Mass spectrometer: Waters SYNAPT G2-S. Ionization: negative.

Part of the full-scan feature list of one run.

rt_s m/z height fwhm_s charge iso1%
676 814.519 1.8e3 7 1 80
676 309.221 1.7e3 4 - -
676 804.514 1.5e3 13 1 33
676 796.509 1.5e3 8 1 39
676 842.552 1.3e3 7 1 46
676 536.334 1.3e3 5 - -
676 762.491 1.1e3 7 1 40
676 798.524 8.8e2 6 - -
676 840.535 8.7e2 11 1 72
676 840.462 7.9e2 13 - -
676 858.544 7.8e2 14 1 51
676 688.382 7.8e2 10 - -
676 812.506 7.2e2 9 - -
676 824.467 6.7e2 6 1 53
676 828.499 6.7e2 8 1 42
676 293.197 6.2e2 13 - -
676 808.475 6.1e2 7 - -
676 557.330 5.9e2 6 - -
676 826.481 5.7e2 18 1 57
676 726.396 4.8e2 8 - -
676 832.531 4.4e2 10 - -
676 662.328 4.4e2 34 - -
676 858.517 4.3e2 13 - -
676 860.559 4.1e2 7 - -
677 524.276 4.0e3 7 - -
677 500.277 3.3e3 23 - -
677 487.244 2.7e3 15 1 30
677 932.582 1.9e3 13 1 58
677 774.490 1.4e3 6 1 42
677 570.509 1.3e3 5 1 46
677 526.292 1.2e3 23 - -
677 522.319 9.9e2 7 - -
677 616.360 9.3e2 4 - -
677 802.518 8.5e2 23 - -
677 754.499 8.0e2 6 1 39
677 438.267 6.8e2 10 - -
677 385.192 6.0e2 5 - -
677 498.260 5.8e2 12 - -
677 401.225 5.7e2 20 - -
677 674.365 4.8e2 14 - -
